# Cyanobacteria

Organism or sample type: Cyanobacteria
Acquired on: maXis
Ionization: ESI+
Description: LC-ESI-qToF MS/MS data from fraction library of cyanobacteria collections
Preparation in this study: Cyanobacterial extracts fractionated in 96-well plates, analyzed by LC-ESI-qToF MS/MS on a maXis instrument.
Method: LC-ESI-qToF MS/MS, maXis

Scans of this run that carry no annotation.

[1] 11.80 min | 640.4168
(129.9922) 12
(136.1331) 15
(166.0190) 12
(226.9540) 13
(245.0711) 13
(265.9743) 12
(267.0439) 13
(287.1437) 13
(295.2162) 14
(301.2169) 14
(318.0003) 16
(337.1142) 16
(338.2334) 13
(362.9400) 15
(366.0672) 15
(393.1919) 14
(401.9539) 17
(403.2997) 12
(421.2491) 14
(568.5965) 13
(569.3209) 24
(570.8672) 14
(576.9128) 12
(600.5986) 15
(606.3875) 13
(606.8531) 12
(637.7871) 13
(640.4081) 100

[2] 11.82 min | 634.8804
(139.1125) 13
(158.9651) 37
(209.1153) 10
(219.1388) 12
(226.9537) 100
(227.9584) 13
(237.1052) 10
(251.1469) 11
(264.2644) 9
(278.0442) 10
(291.2327) 10
(294.2770) 10
(294.9425) 20
(347.3463) 12
(362.8648) 11
(362.9261) 45
(363.9272) 13
(375.1790) 10
(401.9386) 11
(422.2962) 11
(430.9154) 37
(434.9414) 11
(566.8879) 18
(569.0626) 11
(569.3224) 16
(590.9278) 10
(632.5867) 11
(634.8725) 19

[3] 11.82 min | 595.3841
(158.9640) 7
(184.8910) 14
(184.9800) 7
(226.9498) 17
(235.1448) 7
(254.2905) 6
(256.9607) 7
(268.3078) 10
(268.9569) 6
(282.3191) 15
(294.9401) 12
(307.1182) 8
(320.8536) 8
(323.0462) 7
(333.7104) 8
(362.9288) 10
(388.8557) 7
(493.5583) 7
(494.5670) 6
(520.5695) 7
(525.2912) 23
(526.3008) 10
(531.3705) 8
(550.5878) 7
(592.5109) 7
(593.4425) 7
(593.5029) 7
(595.3840) 100

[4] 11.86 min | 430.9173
(70.0380) 7
(90.9780) 9
(109.1061) 7
(158.9639) 12
(158.9987) 8
(173.1036) 6
(195.0634) 5
(217.1214) 6
(226.9506) 100
(227.9525) 11
(228.9561) 7
(267.9709) 5
(294.9422) 4
(303.0704) 7
(311.2901) 6
(320.8699) 6
(362.9307) 5
(365.1490) 6
(423.2437) 6
(428.2208) 5
(428.7234) 8
(429.1653) 4
(429.2099) 10
(429.2862) 10
(429.3218) 35

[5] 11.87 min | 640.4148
(170.0926) 19
(175.0362) 17
(175.9537) 15
(226.9502) 21
(242.9285) 13
(268.2935) 16
(287.1395) 17
(301.2126) 18
(301.9592) 15
(310.8741) 15
(320.2285) 13
(338.0897) 14
(382.2067) 13
(497.2798) 21
(510.5576) 18
(554.3155) 14
(566.5844) 14
(569.3243) 27
(570.3616) 13
(595.6079) 17
(598.4868) 14
(608.3723) 27
(636.9412) 19
(638.4615) 14
(638.6156) 21
(638.6971) 15
(638.9016) 14
(640.4106) 100

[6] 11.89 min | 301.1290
(131.0970) 7
(133.0916) 9
(184.8828) 5
(189.1629) 7
(220.1022) 7
(240.2309) 7
(255.1514) 6
(259.0766) 6
(298.3146) 7
(299.1160) 13
(299.2153) 8
(301.1265) 100

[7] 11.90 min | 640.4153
(209.0365) 13
(226.9514) 26
(265.9541) 14
(282.3217) 13
(283.3143) 15
(311.2250) 13
(324.2154) 12
(345.3186) 15
(352.8784) 15
(362.9502) 18
(367.0758) 15
(404.9308) 20
(437.3208) 13
(497.2810) 19
(497.8718) 16
(498.2759) 27
(523.2330) 17
(569.3228) 41
(570.3176) 18
(575.3535) 13
(596.5989) 14
(636.4688) 14
(637.3792) 20
(637.5005) 16
(638.3997) 20
(638.6096) 13
(638.6800) 13
(640.4112) 100

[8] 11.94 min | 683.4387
(127.0435) 6
(145.1003) 5
(149.0490) 6
(158.9673) 7
(173.0781) 6
(186.0506) 5
(226.9550) 10
(276.8042) 5
(282.3148) 6
(349.1883) 5
(355.2617) 5
(362.2847) 6
(362.9223) 5
(397.0653) 4
(409.2411) 6
(411.9876) 5
(429.2320) 5
(430.9112) 12
(431.2300) 4
(494.5710) 5
(613.3339) 13
(628.1589) 5
(664.4535) 5
(679.4793) 6
(679.5804) 5
(680.4232) 9
(681.4283) 5
(683.4404) 100

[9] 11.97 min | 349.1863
(172.1419) 5
(175.0974) 4
(197.9769) 4
(211.0304) 4
(285.7527) 4
(318.9523) 6
(331.2532) 4
(345.7849) 3
(346.1455) 3
(347.0826) 5
(347.1575) 4
(347.2542) 8
(349.1852) 100

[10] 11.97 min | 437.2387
(132.9819) 6
(158.9666) 5
(185.8932) 6
(301.1687) 6
(320.8639) 6
(321.8593) 6
(371.1649) 4
(372.1623) 5
(399.0545) 6
(402.7685) 7
(433.7132) 6
(434.2822) 6
(434.3185) 5
(435.2018) 5
(435.2766) 6
(435.4695) 4
(437.2366) 100

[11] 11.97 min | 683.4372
(158.9669) 6
(171.0625) 5
(174.9420) 7
(199.1295) 5
(199.1800) 6
(226.9515) 10
(235.1232) 7
(271.1544) 5
(305.2094) 5
(307.1143) 5
(318.3058) 5
(328.9173) 6
(353.8862) 7
(388.8551) 5
(389.1692) 5
(401.9455) 13
(460.7610) 5
(460.7909) 8
(492.5546) 6
(537.9276) 5
(568.0511) 5
(611.5693) 6
(613.3383) 5
(620.5251) 5
(680.4513) 5
(681.3857) 9
(681.4191) 5
(683.4335) 100

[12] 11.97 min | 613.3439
(108.0826) 40
(201.0862) 10
(226.9535) 13
(258.2838) 11
(268.2912) 12
(283.3194) 10
(321.8736) 9
(337.1364) 10
(338.9623) 13
(355.0703) 10
(362.9250) 9
(379.9080) 10
(480.9102) 10
(481.2595) 10
(498.8957) 10
(513.7950) 11
(544.5441) 10
(575.3462) 11
(591.7063) 10
(592.5635) 11
(609.6685) 12
(609.7059) 10
(610.3051) 15
(610.6735) 13
(611.3705) 13
(611.4642) 10
(611.6602) 22
(613.3394) 100

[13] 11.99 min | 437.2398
(125.0184) 5
(129.9872) 4
(168.0375) 4
(168.1356) 5
(186.8923) 4
(226.9486) 4
(232.8966) 6
(249.0839) 3
(286.3136) 4
(304.8015) 3
(320.8586) 3
(351.2277) 5
(367.2357) 4
(369.1796) 5
(369.2752) 3
(433.7652) 4
(434.2586) 6
(435.2094) 3
(435.2770) 4
(435.3791) 4
(437.2351) 100

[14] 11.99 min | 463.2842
(105.0980) 10
(158.9638) 18
(188.0450) 8
(188.0668) 9
(191.0260) 8
(199.1089) 11
(226.9519) 33
(257.9693) 10
(323.2090) 8
(326.8776) 16
(327.8844) 10
(331.0960) 12
(347.2851) 8
(375.8866) 12
(384.0529) 9
(393.2032) 12
(397.2102) 8
(419.3073) 8
(420.2759) 8
(426.2499) 12
(451.2477) 8
(452.2798) 9
(460.3148) 9
(460.4443) 11
(461.2684) 9
(461.3060) 14
(461.3915) 10
(463.2826) 100

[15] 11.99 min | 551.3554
(123.0901) 8
(171.0670) 8
(174.0631) 9
(181.0535) 9
(226.9541) 9
(232.1228) 9
(254.2920) 10
(268.2965) 8
(279.2287) 8
(295.3245) 8
(304.1104) 10
(428.9579) 8
(455.1923) 9
(465.2381) 12
(471.3887) 10
(479.1683) 9
(481.2587) 35
(482.2558) 16
(484.5331) 8
(507.2903) 9
(508.5449) 89
(509.5497) 32
(515.2827) 9
(519.3159) 9
(536.4814) 8
(549.4783) 13
(549.8351) 8
(551.3531) 100

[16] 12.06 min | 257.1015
(53.0405) 6
(133.0732) 5
(189.0863) 5
(226.1519) 7
(255.1863) 5
(255.2785) 6
(257.0993) 100

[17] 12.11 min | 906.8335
(158.9637) 26
(199.1320) 8
(226.9527) 100
(227.9543) 7
(229.9574) 8
(265.9603) 11
(295.1987) 8
(296.9384) 7
(331.0426) 7
(362.9234) 16
(401.9495) 11
(430.9120) 14
(494.5651) 12
(498.8970) 26
(538.7534) 8
(594.5118) 7
(622.4145) 7
(634.8760) 26
(641.4558) 9
(702.8608) 22
(721.4947) 7
(768.8198) 8
(770.8504) 10
(838.8479) 15
(841.8346) 8
(903.5684) 16
(904.5627) 24
(906.8290) 17

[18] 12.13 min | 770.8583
(158.9646) 21
(195.0022) 7
(207.0558) 6
(209.9785) 6
(226.9527) 100
(227.9566) 15
(233.1854) 6
(265.9610) 9
(287.1259) 6
(291.1192) 5
(294.9410) 8
(362.9275) 18
(363.9289) 5
(394.3320) 5
(430.9120) 55
(468.9724) 6
(469.9298) 10
(476.2368) 6
(498.8986) 33
(566.8868) 28
(605.9036) 6
(613.3402) 6
(634.8726) 23
(635.8615) 11
(702.8685) 6
(757.4868) 6
(767.6756) 6
(770.8625) 6

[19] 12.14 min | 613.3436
(108.0818) 9
(136.1071) 9
(143.1596) 11
(149.0435) 11
(207.1703) 10
(215.0792) 9
(218.1019) 10
(226.9506) 13
(249.1500) 9
(265.9741) 12
(270.9798) 9
(282.2735) 9
(282.3111) 12
(283.3204) 11
(284.9986) 10
(315.1451) 9
(338.9904) 10
(356.0710) 9
(362.9426) 9
(370.1556) 9
(525.2381) 9
(609.6655) 14
(610.4038) 12
(610.8782) 11
(611.3660) 10
(611.4095) 10
(611.7209) 14
(613.3403) 100

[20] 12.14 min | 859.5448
(158.9630) 14
(201.0739) 10
(208.1139) 9
(226.9506) 42
(243.1575) 10
(244.1179) 11
(252.8771) 10
(257.1422) 9
(265.9657) 9
(311.2180) 8
(311.9241) 10
(313.1873) 10
(316.0467) 8
(362.9234) 16
(430.9113) 13
(441.2961) 14
(466.5486) 14
(469.9555) 12
(498.8983) 12
(591.2927) 9
(651.4433) 8
(719.8567) 9
(751.4843) 11
(769.7124) 11
(774.0474) 10
(782.7095) 9
(857.6335) 8
(859.5394) 100

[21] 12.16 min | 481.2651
(166.1236) 7
(197.9760) 8
(254.2829) 6
(258.2794) 7
(264.9298) 7
(265.9577) 7
(313.0779) 6
(318.1730) 6
(325.0687) 6
(339.3420) 6
(340.7183) 8
(345.0337) 6
(399.2278) 6
(401.2424) 7
(413.2227) 6
(414.9763) 7
(441.2930) 24
(442.3108) 13
(446.2897) 6
(464.5168) 13
(474.2927) 7
(478.2673) 8
(478.3246) 6
(478.7763) 8
(479.1508) 6
(479.2502) 8
(479.4384) 7
(481.2585) 100

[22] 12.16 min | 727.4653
(157.9988) 7
(218.9196) 6
(219.0934) 6
(226.9545) 9
(252.8769) 7
(257.8222) 10
(265.9642) 6
(270.8551) 6
(295.2014) 9
(346.9551) 6
(359.8928) 8
(375.9367) 10
(419.9944) 8
(470.2487) 6
(513.2245) 6
(545.3083) 7
(657.3631) 10
(660.3462) 7
(661.5498) 6
(671.1157) 6
(677.6071) 6
(680.3557) 7
(685.4357) 26
(686.4405) 11
(696.3803) 6
(724.6206) 7
(725.6096) 6
(727.4578) 100

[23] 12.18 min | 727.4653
(108.0897) 8
(158.9626) 8
(226.9499) 11
(229.1425) 7
(253.8684) 6
(289.1087) 7
(317.9067) 6
(347.2590) 6
(381.1953) 7
(401.3061) 8
(453.2749) 6
(456.8266) 7
(460.2976) 8
(464.5174) 6
(517.0007) 7
(611.3696) 7
(643.2950) 7
(657.3580) 11
(685.4289) 43
(685.5723) 6
(686.4294) 21
(686.5002) 12
(687.4334) 8
(693.4427) 6
(724.5173) 7
(725.4481) 9
(725.5557) 6
(727.4614) 100

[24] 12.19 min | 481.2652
(220.0961) 4
(226.2595) 4
(227.0835) 4
(241.0921) 5
(254.2791) 5
(256.2618) 4
(258.2858) 4
(272.0880) 4
(317.1797) 4
(338.1588) 4
(339.3823) 4
(340.1783) 5
(393.2534) 4
(425.2354) 4
(441.2964) 14
(461.2930) 4
(478.2363) 4
(478.3973) 5
(479.2173) 4
(479.3979) 5
(481.2620) 100

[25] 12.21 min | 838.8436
(129.9919) 11
(158.9651) 22
(173.0762) 11
(176.1571) 7
(198.9716) 7
(223.1422) 9
(226.9525) 100
(265.9635) 14
(362.9267) 29
(383.2268) 7
(430.9133) 40
(432.9185) 9
(446.2942) 14
(498.9037) 20
(537.9007) 10
(566.8848) 46
(567.8915) 9
(568.8923) 8
(634.8747) 26
(636.8760) 13
(702.8605) 54
(704.8795) 9
(750.0068) 7
(770.8491) 17
(771.4811) 12
(772.5019) 9
(810.5428) 7
(838.8325) 8

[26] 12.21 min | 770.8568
(108.0795) 5
(115.0900) 7
(158.9646) 8
(226.9505) 100
(247.1405) 5
(256.9700) 5
(292.2342) 6
(361.2083) 5
(362.9238) 30
(375.9449) 6
(382.9152) 7
(401.3665) 6
(430.9140) 22
(431.9109) 5
(469.9273) 10
(498.9008) 12
(512.5986) 6
(551.5077) 5
(566.8917) 13
(607.3909) 6
(633.7156) 6
(634.8749) 9
(635.8919) 7
(664.4100) 5
(702.8641) 20
(709.4623) 6
(735.4813) 5
(752.2977) 6

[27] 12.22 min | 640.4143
(108.0826) 18
(129.9828) 13
(155.1030) 14
(214.1055) 15
(215.0880) 14
(226.9499) 47
(233.1126) 16
(242.9440) 17
(264.2762) 14
(265.9668) 16
(267.2839) 14
(275.1666) 18
(317.2120) 14
(330.2459) 17
(346.3181) 16
(349.2763) 17
(353.2301) 15
(361.2159) 18
(362.9314) 22
(411.2028) 18
(440.8785) 20
(555.5158) 16
(566.9020) 14
(569.3156) 52
(599.5130) 14
(617.4000) 16
(629.9586) 14
(640.4120) 100

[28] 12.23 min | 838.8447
(158.9636) 25
(184.9933) 10
(226.9526) 100
(227.9533) 9
(242.9292) 9
(275.2136) 9
(294.9370) 16
(309.9984) 9
(359.9018) 9
(362.9289) 31
(401.9432) 11
(430.9136) 63
(498.9034) 25
(537.9039) 12
(565.8474) 9
(566.8892) 72
(567.9064) 12
(584.4858) 9
(634.8778) 25
(635.8799) 11
(702.8671) 50
(703.8599) 10
(727.7908) 9
(770.8559) 25
(771.4812) 20
(772.4828) 17
(773.4893) 9
(838.8424) 13

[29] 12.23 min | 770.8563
(103.0115) 6
(129.9934) 6
(158.9642) 25
(159.9669) 6
(199.1266) 7
(226.9534) 100
(237.1569) 6
(270.9840) 6
(294.9389) 7
(301.2239) 6
(362.9267) 19
(364.9448) 5
(380.2455) 5
(430.9160) 10
(431.9182) 5
(453.2938) 6
(498.9023) 43
(566.8937) 19
(566.9653) 7
(597.3937) 5
(634.8713) 8
(638.8986) 5
(702.8643) 11
(728.7629) 6
(767.6490) 8
(767.7039) 9
(768.6608) 7
(769.0581) 6

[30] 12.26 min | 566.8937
(154.9497) 9
(158.9660) 54
(166.0883) 9
(187.1080) 9
(226.9511) 100
(227.9566) 16
(265.9597) 14
(270.3127) 9
(284.2995) 10
(285.2952) 10
(294.9395) 32
(315.9628) 10
(359.2224) 9
(362.9283) 88
(430.9173) 40
(467.2029) 10
(498.8820) 11
(520.5844) 9
(522.5605) 12
(522.6113) 9
(525.6093) 10
(534.3282) 11
(536.3314) 9
(548.3588) 11
(564.3475) 9
(564.5781) 11
(564.6454) 9
(565.3640) 13

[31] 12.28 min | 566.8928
(158.9627) 58
(197.2179) 9
(226.9508) 100
(227.9542) 8
(243.0772) 12
(281.2945) 9
(282.2834) 9
(282.3169) 15
(294.9364) 19
(295.9439) 10
(309.3143) 10
(323.2735) 10
(339.3604) 10
(361.1059) 8
(362.9252) 57
(363.9257) 8
(430.9140) 64
(432.9118) 11
(458.9495) 10
(497.3878) 8
(499.2804) 9
(521.5407) 8
(529.8136) 9
(530.3085) 9
(532.8598) 10
(548.5433) 8
(554.7697) 9
(564.6074) 17

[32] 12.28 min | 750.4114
(140.0735) 7
(226.9554) 19
(227.9602) 7
(265.9675) 8
(272.9785) 6
(282.9526) 8
(285.7011) 8
(302.1873) 8
(362.9291) 8
(378.0815) 7
(482.2535) 8
(490.4699) 6
(539.9907) 7
(567.2617) 7
(567.8923) 11
(624.8632) 8
(645.5335) 8
(654.3214) 8
(655.3298) 7
(683.4217) 10
(684.4460) 9
(709.3806) 100
(710.3815) 54
(711.3749) 50
(712.3870) 30
(746.8447) 48
(747.8453) 25
(748.8527) 13

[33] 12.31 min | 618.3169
(122.1004) 5
(158.9667) 10
(173.1345) 5
(226.9475) 6
(265.9669) 8
(298.1006) 6
(301.0257) 7
(315.0554) 100
(316.0586) 11
(317.0543) 45
(323.2047) 5
(333.0660) 41
(334.0684) 7
(335.0638) 28
(343.0633) 9
(481.2617) 8
(521.2225) 64
(522.2233) 20
(523.2150) 25
(524.2247) 12
(528.9972) 5
(562.2461) 6
(577.2822) 53
(578.2856) 37
(579.2854) 29
(580.2836) 7
(584.6842) 7
(615.3538) 8

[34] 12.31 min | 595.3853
(158.9628) 12
(184.8878) 7
(190.0339) 6
(226.9506) 13
(245.1008) 6
(249.1493) 6
(254.2856) 8
(257.1350) 7
(287.6818) 6
(294.9374) 6
(362.9226) 7
(388.8604) 8
(389.8618) 6
(393.2211) 6
(469.2296) 7
(492.5462) 15
(494.5587) 6
(509.2684) 6
(525.2868) 32
(526.2833) 11
(527.3081) 12
(559.5601) 7
(563.3516) 6
(592.3785) 8
(593.3317) 6
(593.3622) 12
(593.4085) 11
(595.3798) 100

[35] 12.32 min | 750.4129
(109.0975) 4
(185.1302) 5
(226.9537) 6
(270.9954) 4
(314.1769) 4
(326.8897) 3
(333.3080) 4
(383.2100) 4
(419.3085) 4
(430.9182) 4
(437.1531) 3
(441.2950) 4
(446.8731) 4
(544.0994) 3
(653.3329) 5
(693.3483) 11
(694.3484) 5
(695.3524) 4
(709.3765) 100
(710.3796) 41
(710.5895) 4
(711.3779) 67
(712.3794) 33
(713.3811) 8
(746.8403) 13
(747.5413) 6
(747.8470) 12
(748.8648) 5

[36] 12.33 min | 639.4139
(108.0822) 9
(123.1032) 10
(158.9633) 18
(226.9499) 13
(227.1344) 8
(228.9520) 8
(253.1775) 8
(265.9593) 8
(300.9669) 9
(301.1731) 10
(362.9307) 22
(378.1856) 8
(385.2001) 7
(391.1918) 13
(437.1580) 9
(455.1919) 9
(505.6684) 9
(513.2557) 8
(553.2935) 12
(569.3083) 13
(570.3146) 13
(600.2740) 9
(634.2657) 8
(634.8657) 8
(636.4303) 8
(636.4613) 12
(636.7160) 8
(639.4062) 100

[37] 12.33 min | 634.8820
(129.9871) 12
(158.9627) 37
(163.0086) 7
(177.1090) 7
(188.1403) 8
(200.9638) 7
(226.9501) 100
(228.9633) 7
(247.2120) 7
(282.3032) 7
(294.9362) 12
(362.9238) 55
(364.9304) 10
(365.2054) 7
(430.9131) 37
(431.3558) 8
(431.9299) 9
(435.1130) 7
(457.1515) 8
(497.8490) 7
(569.3082) 14
(599.3430) 8
(601.4155) 7
(631.5048) 8
(632.2986) 7
(632.6377) 10
(633.3438) 8
(634.8807) 10

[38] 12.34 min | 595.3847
(129.9962) 6
(158.9625) 14
(174.9332) 6
(185.9007) 5
(226.9469) 17
(257.0780) 6
(268.3061) 5
(284.2594) 5
(292.9622) 5
(303.1461) 5
(325.0369) 5
(336.2216) 5
(342.9479) 5
(362.9231) 6
(430.9132) 7
(432.2077) 5
(492.5595) 7
(506.5774) 5
(508.5817) 6
(513.2377) 5
(525.2817) 17
(526.2910) 8
(527.2780) 5
(547.2734) 6
(592.3721) 5
(592.4133) 7
(593.3794) 8
(595.3798) 100

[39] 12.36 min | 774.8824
(117.9431) 8
(158.9626) 21
(217.9319) 8
(226.9514) 100
(227.9548) 8
(227.9772) 9
(228.9595) 17
(233.0370) 12
(265.9658) 26
(294.9389) 8
(362.9244) 24
(391.2955) 8
(404.9357) 8
(430.9112) 12
(441.2947) 9
(469.9209) 15
(498.9012) 18
(499.9111) 9
(500.9123) 14
(514.3493) 9
(531.4058) 9
(566.8918) 11
(567.8956) 8
(770.4762) 8
(771.4885) 90
(772.4889) 50
(772.8571) 19
(774.8784) 36

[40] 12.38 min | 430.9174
(122.1010) 4
(155.0759) 4
(156.9802) 5
(158.9635) 21
(158.9940) 4
(160.9701) 5
(167.0873) 4
(214.8461) 5
(226.9528) 100
(228.9535) 9
(250.8750) 5
(251.1462) 4
(259.1028) 4
(261.0928) 5
(311.2994) 5
(357.1729) 5
(361.1181) 5
(362.1096) 5
(362.9204) 6
(364.2488) 5
(370.1678) 5
(415.2556) 4
(428.2324) 10
(428.5016) 5
(429.2501) 7
(429.2674) 6
(429.2767) 7
(429.3197) 15

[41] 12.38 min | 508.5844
(80.1119) 9
(90.9781) 10
(127.0365) 8
(165.9342) 9
(247.1346) 9
(251.1493) 8
(265.9594) 14
(273.1436) 8
(284.3123) 8
(310.3415) 7
(331.1765) 7
(357.7298) 7
(372.8877) 7
(381.2002) 10
(421.2200) 7
(435.2017) 7
(437.2372) 20
(438.1670) 10
(438.3545) 8
(440.9000) 8
(441.3026) 26
(442.0919) 7
(465.5404) 11
(473.2585) 7
(496.0893) 8
(505.3111) 10
(506.5677) 10
(508.5828) 100

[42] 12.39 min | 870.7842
(51.0237) 11
(156.9852) 14
(184.8875) 11
(226.9537) 100
(227.0242) 9
(251.0736) 13
(252.9155) 11
(291.1299) 12
(295.2055) 11
(362.9248) 18
(430.9165) 37
(441.2971) 12
(449.1669) 9
(455.2893) 10
(456.3134) 11
(498.8945) 13
(504.3105) 10
(535.8376) 10
(584.8747) 11
(585.4454) 10
(585.9389) 9
(611.4107) 12
(671.4836) 11
(695.1700) 10
(702.8661) 21
(770.8542) 16
(832.2895) 22
(846.9121) 12

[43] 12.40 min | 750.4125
(693.3483) 2
(709.3801) 100
(710.3821) 40
(711.3790) 46
(712.3810) 17
(713.3857) 3

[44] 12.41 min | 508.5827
(109.1371) 5
(129.9984) 8
(151.9706) 5
(197.1170) 6
(205.1183) 6
(226.9519) 11
(244.2916) 6
(256.2616) 6
(256.3062) 6
(265.9574) 9
(268.3041) 6
(285.3139) 6
(292.9586) 6
(322.0468) 7
(331.1644) 6
(410.2217) 6
(437.2318) 11
(442.2785) 11
(443.9501) 7
(459.2175) 7
(460.2334) 11
(463.2695) 9
(464.5154) 8
(492.5651) 6
(505.5226) 6
(506.5730) 9
(506.7698) 6
(508.5799) 100

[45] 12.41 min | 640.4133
(108.0834) 15
(125.0608) 15
(129.9876) 19
(183.1239) 19
(193.0861) 29
(199.1031) 14
(201.0850) 19
(226.9448) 26
(235.0547) 16
(265.9597) 23
(277.0244) 17
(278.1154) 15
(302.9900) 14
(324.1252) 14
(352.9189) 14
(359.9943) 19
(362.9344) 14
(369.1524) 14
(434.0051) 14
(436.9705) 14
(437.1480) 15
(440.3553) 15
(555.3034) 16
(569.3059) 41
(576.5323) 17
(637.4211) 14
(637.4528) 14
(640.4116) 100

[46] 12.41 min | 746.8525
(693.3430) 4
(709.3791) 100
(710.3813) 34
(711.3751) 13
(746.8417) 2

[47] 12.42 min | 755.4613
(226.9558) 3
(430.9064) 3
(709.3755) 5
(710.3792) 36
(711.3792) 100
(711.4884) 3
(712.3818) 60
(713.3810) 16
(714.3890) 5
(752.4028) 4
(753.4074) 4
(755.4570) 3

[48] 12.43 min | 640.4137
(108.0836) 11
(158.9671) 19
(199.0866) 12
(217.1125) 15
(226.9465) 18
(235.1315) 10
(287.1900) 10
(293.2011) 13
(321.1372) 10
(364.9321) 11
(437.1502) 11
(439.0915) 12
(466.5360) 10
(472.3618) 11
(489.4525) 12
(489.9369) 11
(507.1830) 14
(519.1891) 13
(553.2924) 14
(556.3038) 11
(558.5734) 11
(569.3076) 14
(570.3476) 11
(636.6195) 11
(637.3818) 15
(637.5187) 16
(638.5856) 10
(640.4041) 100

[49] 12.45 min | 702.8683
(129.9865) 7
(147.1156) 10
(158.9642) 37
(189.1674) 8
(226.9520) 100
(227.9580) 10
(253.0647) 8
(265.9718) 9
(289.1039) 14
(345.1625) 30
(346.1621) 7
(361.1463) 20
(362.9285) 28
(364.9296) 6
(367.0313) 7
(430.9146) 76
(493.0757) 7
(498.9011) 27
(499.9040) 12
(519.8260) 7
(566.8937) 18
(567.8965) 9
(607.3878) 8
(649.4202) 8
(672.9448) 8
(699.6859) 6
(699.7538) 9
(700.7023) 7

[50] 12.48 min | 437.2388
(137.1403) 4
(171.9067) 4
(175.0497) 5
(184.8888) 5
(226.9553) 6
(252.8871) 11
(253.8756) 5
(280.9282) 4
(299.9331) 4
(315.0999) 4
(315.1671) 4
(321.8660) 4
(349.1877) 4
(368.9781) 5
(369.1425) 4
(372.1004) 4
(405.1600) 5
(406.7119) 5
(407.2097) 5
(434.2142) 5
(435.1562) 4
(435.1892) 4
(435.2670) 4
(437.2386) 100

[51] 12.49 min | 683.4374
(158.9635) 7
(173.0777) 7
(226.9536) 8
(236.9085) 6
(265.9618) 7
(270.0213) 8
(271.0394) 6
(291.1470) 6
(323.1491) 7
(342.2050) 6
(362.9245) 10
(363.2545) 9
(370.4092) 6
(374.2380) 7
(383.1457) 7
(401.3194) 9
(407.1375) 6
(424.1991) 7
(426.2059) 8
(439.2051) 6
(468.2755) 6
(521.1422) 6
(566.8698) 7
(591.3956) 8
(613.3388) 10
(680.9236) 6
(681.4158) 18
(683.4317) 100

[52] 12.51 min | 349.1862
(160.1331) 6
(212.0087) 4
(240.8739) 6
(285.1306) 5
(347.1321) 10
(347.2013) 5
(347.3051) 6
(349.1849) 100

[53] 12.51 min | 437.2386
(172.1158) 3
(175.9517) 3
(184.8907) 7
(197.9768) 3
(203.0751) 3
(208.7525) 3
(249.1446) 3
(254.0662) 4
(259.1705) 3
(266.9757) 3
(281.9837) 3
(284.2877) 3
(291.1169) 3
(301.1722) 3
(320.8569) 4
(379.9157) 3
(381.3369) 3
(406.2309) 7
(416.2319) 3
(432.7562) 3
(434.2175) 2
(434.2853) 4
(434.7536) 3
(435.2149) 3
(435.3685) 3
(437.2377) 100

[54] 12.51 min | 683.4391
(158.9647) 15
(226.9517) 14
(243.9447) 5
(260.1230) 5
(262.1234) 5
(265.9608) 5
(268.9925) 5
(283.1278) 6
(325.1921) 5
(359.0302) 6
(362.9327) 7
(366.1054) 5
(375.2286) 6
(409.8935) 7
(430.9094) 9
(487.3694) 5
(507.9023) 5
(574.4109) 5
(577.5777) 5
(613.3367) 9
(647.9149) 7
(667.5298) 5
(671.4332) 5
(679.4141) 5
(679.9434) 5
(681.3419) 5
(681.4136) 7
(683.4359) 100
